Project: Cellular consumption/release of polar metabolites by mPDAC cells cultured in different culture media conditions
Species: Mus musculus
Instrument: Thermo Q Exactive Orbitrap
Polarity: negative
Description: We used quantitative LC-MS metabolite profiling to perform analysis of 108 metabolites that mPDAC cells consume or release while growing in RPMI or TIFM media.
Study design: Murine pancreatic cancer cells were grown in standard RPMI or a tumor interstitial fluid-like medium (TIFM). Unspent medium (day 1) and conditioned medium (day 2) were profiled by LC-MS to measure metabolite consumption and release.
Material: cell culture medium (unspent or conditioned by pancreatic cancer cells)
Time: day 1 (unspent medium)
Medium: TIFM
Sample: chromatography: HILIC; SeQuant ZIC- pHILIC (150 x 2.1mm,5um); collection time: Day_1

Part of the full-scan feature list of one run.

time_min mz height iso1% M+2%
10.42 81.552 3.2e4 - -
10.42 197.527 3.1e4 - -
10.42 200.071 2.9e4 - -
10.42 75.796 2.7e4 - -
10.42 99.418 2.7e4 - -
10.42 71.795 2.6e4 - -
10.42 72.690 2.6e4 - -
10.42 109.239 2.2e4 - -
10.44 146.055 2.4e5 - -
10.44 315.083 1.6e5 - -
10.44 146.029 1.3e5 - -
10.44 151.072 1.3e5 - -
10.44 151.055 1.2e5 - -
10.44 136.101 1.2e5 - -
10.44 151.082 1.1e5 - -
10.44 146.070 8.8e4 - -
10.44 115.004 8.7e4 - -
10.44 325.117 6.8e4 - -
10.44 753.664 5.8e4 - -
10.44 350.360 5.2e4 - -
10.44 174.053 4.5e4 - -
10.44 124.041 4.3e4 - -
10.44 144.137 4.0e4 - -
10.44 91.041 3.5e4 - -
10.44 119.947 3.3e4 - -
10.44 97.521 3.1e4 - -
10.44 82.637 3.0e4 - -
10.44 238.130 2.2e4 - -
10.46 193.047 1.5e5 - -
10.46 269.129 1.4e5 - -
10.46 146.056 1.0e5 - -
10.46 326.161 7.7e4 - -
10.46 232.031 7.5e4 - -
10.46 132.050 7.3e4 - -
10.46 523.372 6.9e4 - -
10.46 188.419 6.8e4 - -
10.46 258.923 5.4e4 - -
10.46 294.402 5.1e4 - -
10.46 250.849 4.3e4 - -
10.46 506.352 3.8e4 - -
10.46 149.317 3.5e4 - -
10.46 119.312 3.5e4 - -
10.46 566.578 3.3e4 - -
10.46 74.843 2.8e4 - -
10.46 136.088 2.7e4 - -
10.46 121.884 2.7e4 - -
10.46 113.226 2.6e4 - -
10.48 151.045 2.5e5 - -
10.48 300.051 1.8e5 - -
10.48 321.144 1.3e5 - -
10.48 423.941 1.2e5 - -
10.48 146.032 1.2e5 - -
10.48 94.990 5.1e4 - -
10.48 151.089 4.7e4 - -
10.48 261.057 4.1e4 - -
10.48 264.922 3.8e4 - -
10.48 192.025 3.6e4 - -
10.48 166.995 3.6e4 - -
10.48 130.088 3.6e4 - -
10.48 115.603 3.3e4 - -
10.48 85.211 3.1e4 - -
10.48 113.812 2.6e4 - -
10.48 71.502 2.4e4 - -
10.48 73.602 2.3e4 - -
10.50 165.051 1.4e5 - -
10.50 193.066 1.1e5 - -
10.50 256.022 9.5e4 - -
10.50 131.047 7.4e4 - -
10.50 423.931 6.8e4 - -
10.50 159.529 4.8e4 - -
10.50 115.988 4.3e4 - -
10.52 255.068 3.9e4 - -
10.52 87.046 2.8e4 - -
10.54 301.068 8.6e4 - -
10.54 132.044 7.4e4 - -
10.54 159.472 7.0e4 - -
10.54 305.081 6.6e4 - -
10.54 132.014 6.5e4 - -
10.54 311.142 5.7e4 - -
10.54 283.099 5.4e4 - -
10.54 288.116 4.1e4 - -
10.54 157.125 3.7e4 - -
10.54 185.966 3.1e4 - -
10.56 310.098 5.1e4 - -
10.56 104.004 3.6e4 - -
10.56 294.399 3.5e4 - -
10.56 307.128 3.4e4 - -
10.56 395.754 2.5e4 - -
10.58 132.025 1.7e5 - -
10.58 166.083 1.6e5 - -
10.58 136.052 1.6e5 - -
10.58 137.992 3.9e4 - -
10.60 136.037 1.5e5 - -
10.60 136.053 7.8e4 - -
10.60 209.061 5.8e4 - -
10.60 313.048 4.5e4 - -
10.60 334.990 3.4e4 - -
10.62 91.051 2.5e5 - -
10.62 295.079 2.4e5 - -
10.62 269.083 2.1e5 - -
10.62 137.042 1.7e5 - -
10.62 179.031 8.5e4 - -
10.62 450.099 7.8e4 - -
10.62 265.070 6.6e4 - -
10.62 637.889 5.8e4 - -
10.62 436.059 5.6e4 - -
10.62 222.064 3.9e4 - -
10.62 159.531 3.8e4 - -
10.62 77.970 3.5e4 - -
10.62 74.229 2.2e4 - -
10.62 125.903 2.2e4 - -
10.62 128.193 2.2e4 - -
10.64 115.005 2.6e5 - -
10.64 273.097 1.5e5 - -
10.64 118.034 1.3e5 - -
10.64 114.021 1.3e5 - -
10.64 287.052 1.2e5 - -
10.64 140.244 5.1e4 - -
10.64 446.086 4.4e4 - -
10.64 75.037 3.7e4 - -
10.64 271.344 3.2e4 - -
10.64 116.026 3.0e4 - -
10.64 194.006 2.8e4 - -
10.64 317.061 2.8e4 - -
10.64 220.028 2.6e4 - -
10.64 188.435 2.4e4 - -
10.64 320.557 2.4e4 - -
10.66 154.013 1.4e5 - -
10.66 553.754 4.0e4 - -
10.66 523.384 3.2e4 - -
10.66 113.227 2.0e4 - -
10.68 136.049 2.1e5 - -
10.68 136.060 1.8e5 - -
10.68 158.027 1.7e5 - -
10.68 132.035 1.6e5 - -
10.68 132.046 1.3e5 - -
10.68 136.030 1.1e5 - -
10.68 133.028 9.2e4 - -
10.68 132.017 8.7e4 - -
10.68 136.023 8.0e4 - -
10.68 136.068 6.5e4 - -
10.68 94.990 6.4e4 - -
10.68 136.066 5.6e4 - -
10.68 132.052 4.7e4 - -
10.68 164.985 3.7e4 - -
10.68 136.003 3.4e4 - -
10.68 198.020 3.4e4 - -
10.68 309.008 2.8e4 - -
10.70 123.038 8.6e4 - -
10.70 383.976 7.6e4 - -
10.70 136.055 4.7e4 - -
10.70 307.995 4.6e4 - -
10.70 236.046 4.3e4 - -
10.70 637.860 3.9e4 - -
10.70 132.054 3.6e4 - -
10.70 96.133 2.4e4 - -
10.70 97.989 2.3e4 - -
10.70 135.046 2.0e4 - -
10.70 94.968 2.0e4 - -
10.72 387.989 1.2e5 20 -
10.72 129.025 6.0e4 - -
10.72 136.063 4.6e4 - -
10.72 129.034 1.9e4 - -
10.74 190.020 1.6e5 - -
10.74 311.011 9.8e4 - -
10.74 121.040 5.5e4 - -
10.74 130.063 3.3e4 - -
10.74 140.921 2.5e4 - -
10.74 92.632 2.4e4 - -
10.74 138.019 2.2e4 - -
10.74 108.137 2.1e4 - -
10.74 119.312 2.0e4 - -
10.74 116.008 2.0e4 - -
10.74 87.592 1.9e4 - -
10.76 211.077 2.5e5 - -
10.76 179.059 1.1e5 - -
10.76 112.041 1.1e5 - -
10.76 166.016 6.7e4 - -
10.76 312.008 5.3e4 - -
10.76 306.998 5.3e4 - -
10.76 196.040 5.0e4 - -
10.76 111.021 3.4e4 - -
10.76 363.986 2.7e4 - -
10.76 340.996 2.1e4 - -
10.76 206.270 1.9e4 - -
10.78 78.960 1.5e5 - -
10.78 181.055 8.1e4 - -
10.78 353.152 8.0e4 - -
10.78 181.053 6.4e4 - -
10.78 274.107 6.2e4 - -
10.78 421.068 5.6e4 - -
10.78 117.058 5.0e4 - -
10.78 128.046 4.3e4 - -
10.78 423.924 4.1e4 - -
10.78 307.102 4.1e4 - -
10.78 302.987 4.0e4 - -
10.78 122.026 3.8e4 - -
10.78 120.982 3.7e4 - -
10.78 199.956 2.9e4 - -
10.78 272.005 2.0e4 - -
10.80 87.009 1.9e5 - -
10.80 355.013 1.3e5 - -
10.80 157.015 7.9e4 - -
10.80 256.238 2.7e4 - -
10.80 288.008 2.3e4 - -
10.82 118.042 2.4e5 - -
10.82 606.079 2.1e5 24 -
10.82 192.020 1.2e5 - -
10.82 232.012 1.1e5 - -
10.82 285.021 5.9e4 - -
10.82 117.015 5.5e4 - -
10.82 313.131 5.3e4 - -
10.82 334.000 3.9e4 - -
10.82 302.536 3.7e4 - -
10.82 362.999 3.0e4 - -
10.82 183.062 2.8e4 - -
10.82 132.050 2.8e4 - -
10.82 143.073 2.4e4 - -
10.82 141.021 2.2e4 - -
10.84 328.984 1.9e5 - -
10.84 623.138 1.2e5 - -
10.84 296.041 7.1e4 - -
10.84 295.069 6.9e4 - -
10.84 94.993 4.1e4 - -
10.84 345.013 3.8e4 - -
10.84 348.992 3.7e4 - -
10.84 179.040 2.9e4 - -
10.84 197.041 2.2e4 - -
10.84 406.961 2.2e4 - -
10.86 250.009 7.1e4 - -
10.86 327.987 5.4e4 - -
10.86 210.093 3.1e4 - -
10.88 251.005 2.6e5 - -
10.88 180.062 2.1e5 - -
10.88 99.010 1.5e5 - -
10.88 423.937 6.3e4 - -
10.88 184.063 3.6e4 - -
10.88 88.005 3.4e4 - -
10.88 203.069 3.2e4 - -
10.88 354.029 3.1e4 - -
10.88 324.948 3.1e4 - -
10.88 124.003 2.8e4 - -
10.88 401.009 2.6e4 - -
10.88 432.991 2.3e4 - -
10.88 384.523 2.1e4 - -
10.88 109.795 2.0e4 - -
10.90 168.992 2.4e5 - -
10.90 134.037 7.5e4 - -
10.90 346.994 5.2e4 - -
10.90 134.866 2.6e4 - -
10.90 586.760 2.3e4 - -
10.90 151.027 2.2e4 - -
10.90 98.835 2.0e4 - -
10.90 137.026 2.0e4 - -
10.90 148.073 1.9e4 - -
10.92 320.998 2.1e5 13 -
10.92 325.030 1.1e5 13 -
10.92 154.063 7.9e4 - -
10.92 246.970 6.8e4 - -
10.92 151.045 5.6e4 - -
10.92 276.934 5.4e4 - -
10.92 117.007 4.7e4 - -
10.92 398.976 4.2e4 - -
10.92 117.032 3.5e4 - -
10.92 117.035 3.3e4 - -
10.92 113.050 3.2e4 - -
10.92 242.963 2.6e4 - -
10.92 160.951 2.3e4 - -
10.92 115.996 2.0e4 - -
10.94 320.014 2.1e5 13 5
10.94 94.978 1.3e5 - -
10.94 290.987 4.9e4 - -
10.94 166.959 4.7e4 - -
10.94 342.959 3.6e4 - -
10.94 278.003 3.5e4 - -
10.94 160.084 2.7e4 - -
10.94 177.042 2.6e4 - -
10.94 175.063 2.5e4 - -
10.94 326.015 2.5e4 - -
10.94 123.990 2.2e4 - -
10.94 166.027 2.1e4 - -
10.96 132.924 5.2e4 - -
10.96 281.013 4.7e4 - -
10.96 132.869 3.6e4 - -
10.96 142.918 3.0e4 - -
10.96 397.992 2.8e4 - -
10.98 210.933 1.6e5 - -
10.98 310.905 1.2e5 - -
10.98 233.926 8.0e4 - -
10.98 313.933 7.9e4 - -
10.98 281.110 6.5e4 - -
10.98 236.955 5.2e4 - -
10.98 188.941 4.2e4 - -
10.98 234.923 4.0e4 - -
10.98 238.130 3.6e4 - -
10.98 263.099 3.6e4 - -
10.98 288.911 3.5e4 - -
10.98 156.945 3.4e4 - -
10.98 237.952 3.3e4 - -
10.98 336.902 3.2e4 - -
10.98 292.894 2.9e4 - -
10.98 162.961 2.5e4 - -
10.98 312.901 2.5e4 - -
10.98 311.904 2.3e4 - -
11.00 252.886 8.7e4 - -
11.00 116.930 7.9e4 - -
11.00 214.037 7.0e4 - -
11.00 286.914 6.4e4 - -
11.00 297.975 6.2e4 - -
11.00 209.936 4.3e4 - -
11.00 277.966 3.9e4 - -
11.00 122.969 3.5e4 - -
11.00 411.093 3.4e4 - -
11.00 140.920 3.0e4 - -
11.00 155.948 3.0e4 - -
11.00 184.969 2.5e4 - -
11.00 298.916 2.4e4 - -
11.00 202.074 2.3e4 - -
11.00 228.934 2.2e4 - -
11.02 272.885 4.3e4 - -
11.02 263.146 4.1e4 - -
11.02 78.920 2.9e4 - -
11.02 423.973 2.5e4 - -
11.04 194.907 2.3e5 - -
11.04 74.994 3.1e4 - -
11.04 150.025 2.8e4 - -
11.04 261.000 2.7e4 - -
11.04 216.044 2.6e4 - -
11.04 179.036 2.1e4 - -
11.04 269.015 2.0e4 - -
11.06 138.989 1.2e5 - -
11.06 94.985 1.2e5 - -
11.06 254.884 1.0e5 - -
11.06 249.029 5.9e4 - -
11.06 144.031 4.0e4 - -
11.06 195.907 3.6e4 - -
11.06 119.018 3.3e4 - -
11.06 246.029 3.1e4 - -
11.06 116.036 2.4e4 - -
11.08 396.960 9.6e4 - -
11.08 286.164 6.5e4 - -
11.08 94.986 6.5e4 - -
11.08 152.036 6.0e4 - -
11.08 223.996 5.2e4 - -
11.08 201.988 5.0e4 - -
11.08 173.011 4.1e4 - -
11.08 120.013 3.7e4 - -
11.08 344.979 3.4e4 - -
11.08 94.994 2.8e4 - -
11.08 267.960 2.5e4 - -
11.10 149.029 1.8e5 - -
11.10 323.999 1.6e5 - -
11.10 145.010 1.1e5 - -
11.10 161.995 1.0e5 - -
11.10 145.022 8.2e4 - -
11.10 94.990 6.5e4 - -
11.10 144.997 5.4e4 - -
11.10 303.015 4.5e4 - -
11.10 401.977 4.0e4 - -
11.10 172.027 4.0e4 - -
11.10 304.119 3.6e4 - -
11.10 124.021 3.2e4 - -
11.10 324.998 3.2e4 - -
11.10 94.974 2.7e4 - -
11.10 241.107 2.2e4 - -
11.10 88.989 2.1e4 - -
11.12 254.063 2.5e5 - -
11.12 217.991 1.0e5 - -
11.12 295.969 7.4e4 - -
11.12 370.034 5.6e4 - -
11.12 347.043 5.5e4 - -
11.12 313.980 4.8e4 - -
11.12 236.025 3.6e4 - -
11.12 228.030 3.2e4 - -
11.12 253.059 2.1e4 - -
11.12 292.202 2.0e4 - -
11.14 375.037 1.8e5 - -
11.14 281.033 1.6e5 - -
11.14 480.958 1.3e5 - -
11.14 236.046 7.6e4 - -
11.14 334.102 7.2e4 - -
11.14 270.970 6.8e4 - -
11.14 462.948 5.9e4 - -
11.14 380.053 5.7e4 - -
11.14 352.113 5.6e4 - -
11.14 245.032 5.3e4 - -
11.14 366.066 4.5e4 - -
11.14 138.981 4.1e4 - -
11.14 332.988 4.0e4 - -
11.14 410.966 4.0e4 - -
11.14 400.993 3.5e4 - -
11.14 209.069 3.2e4 - -
11.14 753.658 2.4e4 - -
11.14 197.042 2.2e4 - -
11.14 237.092 1.9e4 - -
11.16 386.959 2.1e5 - -
11.16 242.993 1.4e5 - -
11.16 330.905 1.2e5 - -
11.16 234.916 8.9e4 - -
11.16 312.894 7.0e4 - -
